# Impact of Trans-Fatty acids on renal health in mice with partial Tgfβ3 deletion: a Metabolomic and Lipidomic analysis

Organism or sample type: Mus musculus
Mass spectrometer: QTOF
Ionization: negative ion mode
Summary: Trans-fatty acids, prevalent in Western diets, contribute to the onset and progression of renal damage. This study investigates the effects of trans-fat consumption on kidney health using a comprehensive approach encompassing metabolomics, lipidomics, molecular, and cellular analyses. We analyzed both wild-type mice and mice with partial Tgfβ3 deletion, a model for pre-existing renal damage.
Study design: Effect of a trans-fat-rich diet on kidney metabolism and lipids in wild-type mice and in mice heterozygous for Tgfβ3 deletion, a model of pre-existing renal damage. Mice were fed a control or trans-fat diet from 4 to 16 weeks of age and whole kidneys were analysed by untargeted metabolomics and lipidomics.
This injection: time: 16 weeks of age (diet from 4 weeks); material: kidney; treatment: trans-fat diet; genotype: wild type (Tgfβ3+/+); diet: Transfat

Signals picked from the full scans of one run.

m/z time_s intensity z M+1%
129.868 1563 3.6e3 - -
94.917 1574 4.0e3 - -
373.954 1576 4.6e3 1 27
117.001 1583 6.1e3 - -
180.974 1586 5.2e3 - -
86.953 1587 3.7e3 - -
160.990 1588 7.5e3 - -
92.920 1600 7.9e3 - -
180.974 1606 6.1e3 - -
125.873 1607 2.4e4 - -
136.909 1612 7.0e3 - -
132.959 1614 1.1e4 - -
145.933 1616 2.7e4 - -
127.870 1619 1.7e4 - -
93.909 1621 8.2e3 - -
91.912 1623 2.0e4 - -
126.881 1624 6.9e3 - -
235.942 1634 6.4e3 - -
146.923 1634 5.4e3 - -
180.974 1636 6.3e3 - -
102.975 1672 4.1e3 - -
294.994 1701 5.6e3 - -
146.923 1703 4.7e3 - -
174.878 1711 5.9e3 - -
57.951 1719 3.9e3 - -
90.905 1721 4.0e3 - -
180.974 1725 8.0e3 - -
146.923 1736 4.5e3 - -
218.869 1743 7.3e3 - -
235.928 1749 1.2e4 - -
235.942 1768 7.1e3 - -
338.872 1772 1.3e4 - -
324.886 1778 4.2e3 - -
146.923 1779 5.0e3 - -
180.901 1782 4.6e3 - -
385.981 1788 4.4e3 - -
384.983 1791 7.8e3 - -
146.923 1795 4.7e3 - -
176.950 1798 5.9e3 - -
406.860 1809 4.5e3 - -
146.923 1812 4.6e3 - -
458.001 1813 7.3e3 - -
131.951 1825 4.9e3 - -
191.950 1828 3.5e3 - -
130.889 1829 4.1e3 - -
180.974 1831 8.5e3 - -
532.020 1835 4.3e3 - -
235.942 1840 6.7e3 - -
375.951 1845 4.7e3 - -
383.982 1853 2.9e4 - -
373.953 1856 8.9e3 - -
146.923 1857 4.3e3 - -
136.984 1859 7.6e3 - -
254.936 1860 3.5e3 - -
338.984 1863 6.8e3 - -
328.956 1865 4.0e3 - -
180.974 1883 8.3e3 - -
146.923 1887 4.7e3 - -
235.927 1928 1.2e4 - -
394.894 1929 4.3e3 - -
326.902 1931 5.2e3 - -
474.834 1938 3.8e3 - -
130.940 1940 3.7e3 - -
192.929 1942 7.4e3 - -
328.903 1943 3.9e3 - -
148.918 1944 3.7e3 - -
966.001 1947 8.1e4 - -
102.934 1948 2.8e4 - -
337.863 1948 4.2e3 - -
104.929 1949 1.2e4 - -
340.858 1949 8.6e3 1 18
188.934 1951 3.7e3 - -
324.882 1952 5.9e3 - -
146.938 1953 7.6e4 - -
102.949 1953 7.0e4 - -
190.929 1954 5.4e4 1 6
159.982 1954 4.4e3 - -
258.916 1955 4.3e3 - -
967.002 1956 1.5e4 - -
102.975 1956 4.9e3 - -
144.943 1956 4.8e3 - -
147.941 1957 3.9e3 - -
472.833 1958 3.8e3 - -
202.938 1959 4.8e3 - -
213.056 1960 1.2e4 - -
101.950 1961 1.8e4 - -
121.029 1961 1.5e4 - -
189.932 1961 1.0e4 - -
347.093 1961 6.0e3 1 24
292.983 1961 5.6e3 - -
342.980 1961 4.7e3 - -
197.061 1961 4.4e3 - -
215.052 1961 3.8e3 - -
92.027 1961 3.7e3 - -
320.886 1962 2.0e4 - -
289.087 1962 1.3e4 1 23
242.986 1962 4.5e3 - -
466.036 1962 4.4e3 - -
174.956 1963 6.0e4 - -
130.966 1963 2.8e4 - -
304.912 1963 1.4e4 - -
136.984 1963 7.3e3 - -
319.889 1963 6.5e3 - -
93.035 1963 5.8e3 - -
409.108 1963 5.3e3 - -
390.005 1963 4.2e3 - -
288.936 1963 4.0e3 - -
173.871 1965 5.8e3 - -
178.994 1965 3.6e3 - -
307.856 1966 9.7e3 1 14
217.861 1966 7.8e3 - -
262.859 1967 4.7e3 - -
129.880 1967 4.3e3 - -
144.992 1968 1.0e4 - -
96.960 1968 6.6e3 - -
309.963 1968 4.1e3 - -
174.878 1968 3.5e3 - -
125.873 1969 2.0e4 - -
127.870 1969 1.4e4 - -
383.982 1969 1.0e4 1 27
338.864 1969 9.8e3 - -
352.854 1969 9.3e3 1 15
126.881 1969 6.3e3 - -
128.877 1969 4.6e3 - -
218.868 1969 4.2e3 - -
112.986 1970 1.1e4 - -
805.985 1985 3.6e3 - -
207.968 1997 5.1e3 - -
162.893 1998 7.8e3 - -
1033.990 1999 3.5e5 1 18
160.893 1999 5.5e3 - -
161.894 2001 3.6e3 - -
201.941 2004 4.3e3 - -
145.896 2004 3.5e3 - -
146.898 2005 6.1e3 - -
204.940 2005 6.0e3 - -
156.895 2005 5.4e3 - -
144.897 2005 4.9e3 - -
159.894 2005 4.8e3 - -
198.941 2005 3.6e3 - -
176.909 2005 3.5e3 - -
143.898 2006 4.8e3 - -
202.937 2006 4.6e3 - -
140.900 2006 4.0e3 - -
142.896 2006 4.0e3 - -
58.959 2007 2.1e4 - -
336.860 2007 1.5e4 - -
322.884 2007 1.0e4 1 21
335.862 2007 8.1e3 - -
320.886 2008 3.1e4 - -
221.947 2008 2.5e4 - -
101.950 2008 1.8e4 - -
319.889 2008 1.0e4 - -
466.821 2008 4.8e3 - -
450.846 2008 3.5e3 - -
174.956 2009 6.8e4 1 5
130.966 2009 3.5e4 - -
304.913 2009 2.1e4 1 12
158.980 2009 1.2e4 - -
114.989 2009 1.0e4 - -
288.937 2009 7.7e3 - -
468.822 2009 3.9e3 - -
276.896 2009 3.6e3 - -
894.942 2010 1.1e4 1 19
134.865 2010 8.0e3 - -
780.950 2010 7.0e3 - -
100.953 2010 6.6e3 - -
177.957 2010 4.5e3 - -
92.920 2011 1.3e4 - -
944.939 2011 8.5e3 1 20
180.900 2011 7.2e3 - -
132.868 2011 6.7e3 - -
437.815 2011 5.6e3 - -
94.917 2011 4.7e3 - -
138.907 2011 4.4e3 - -
880.943 2011 3.8e3 - -
163.926 2011 3.5e3 - -
92.996 2012 3.1e4 - -
307.856 2012 1.8e4 1 12
352.855 2012 1.8e4 - -
217.861 2012 1.5e4 - -
173.871 2012 1.1e4 - -
136.910 2012 1.1e4 - -
129.881 2012 9.0e3 - -
135.903 2012 7.2e3 - -
90.905 2012 5.2e3 - -
830.947 2012 4.8e3 - -
263.866 2012 4.8e3 - -
453.788 2012 4.3e3 1 34
172.866 2012 4.0e3 - -
182.898 2012 3.6e3 - -
207.919 2012 3.5e3 - -
228.991 2013 2.0e4 - -
194.989 2013 1.2e4 - -
142.993 2013 8.3e3 - -
208.984 2013 5.2e3 - -
178.994 2013 4.8e3 - -
278.988 2013 4.2e3 - -
130.993 2014 2.2e5 1 3
180.990 2014 9.1e4 1 4
230.986 2014 5.3e4 1 6
380.977 2014 4.2e4 - -
330.980 2014 4.2e4 1 8
98.956 2014 4.2e4 - -
280.983 2014 4.2e4 - -
430.974 2014 4.1e4 1 9
480.971 2014 3.7e4 1 10
530.967 2014 3.2e4 1 12
172.991 2014 2.7e4 1 9
265.148 2014 1.5e4 1 15
544.966 2014 8.2e3 - -
1019.957 2014 5.0e3 1 26
244.985 2014 4.6e3 - -
494.970 2014 4.6e3 - -
351.880 2014 3.6e3 - -
125.873 2015 1.2e5 - -
156.997 2015 1.1e5 1 7
127.870 2015 8.0e4 - -
160.842 2015 5.7e4 - -
162.839 2015 5.1e4 1 6
325.185 2015 3.3e4 1 20
580.964 2015 2.6e4 1 12
630.960 2015 2.0e4 1 15
694.956 2015 1.9e4 - -
126.881 2015 1.7e4 - -
644.959 2015 1.7e4 1 14
141.868 2015 1.6e4 - -
197.808 2015 1.6e4 - -
110.978 2015 1.6e4 - -
311.169 2015 1.5e4 1 19
129.868 2015 1.3e4 - -
594.963 2015 1.2e4 - -
128.877 2015 1.1e4 - -
143.865 2015 1.0e4 - -
289.906 2015 1.0e4 - -
215.887 2015 9.4e3 - -
122.894 2015 9.2e3 - -
200.863 2015 8.6e3 - -
144.871 2015 8.4e3 - -
291.903 2015 8.2e3 - -
93.035 2015 7.3e3 - -
123.878 2015 7.1e3 - -
94.981 2015 6.7e3 - -
216.894 2015 6.3e3 - -
309.174 2015 6.2e3 - -
238.858 2015 5.6e3 - -
365.922 2015 5.4e3 - -
270.865 2015 5.2e3 - -
146.869 2015 4.3e3 - -
187.862 2015 4.0e3 - -
207.835 2015 3.8e3 - -
170.871 2015 3.8e3 - -
297.153 2015 3.7e3 - -
744.953 2016 2.0e4 1 16
680.957 2016 1.5e4 1 18
181.926 2016 1.3e4 - -
363.925 2016 7.6e3 - -
293.180 2016 6.6e3 1 19
202.860 2016 5.4e3 - -
183.923 2016 4.8e3 - -
91.913 2017 2.0e4 - -
373.954 2017 1.7e4 1 26
730.954 2017 9.9e3 1 16
254.937 2017 9.1e3 1 26
339.200 2017 7.9e3 1 25
93.910 2017 7.8e3 - -
299.935 2017 7.6e3 - -
225.916 2017 6.7e3 - -
328.957 2017 5.7e3 1 34
99.926 2020 5.6e3 - -
336.861 2022 4.6e3 - -
218.869 2026 9.1e3 1 15
192.993 2027 7.8e3 - -
116.929 2027 4.2e3 - -
166.995 2027 4.1e3 - -
110.984 2028 1.3e4 - -
262.859 2028 7.2e3 - -
130.889 2029 5.2e3 - -
180.973 2031 3.6e4 - -
147.965 2031 9.4e3 - -
174.878 2031 7.0e3 - -
235.944 2033 1.6e4 - -
336.874 2033 4.8e3 1 19
155.989 2034 2.7e4 - -
292.889 2034 5.0e3 - -
108.989 2035 5.1e3 - -
236.953 2037 3.0e4 1 11
235.926 2037 4.5e3 - -
258.935 2038 4.7e3 - -
221.947 2039 4.7e3 - -
191.955 2045 7.1e3 - -
480.970 2060 4.3e3 - -
530.967 2064 3.6e3 1 19
248.081 2065 3.8e3 - -
281.968 2078 4.4e3 - -
154.991 2147 3.5e3 - -
154.991 2168 3.5e3 - -
213.056 2393 5.9e3 1 13
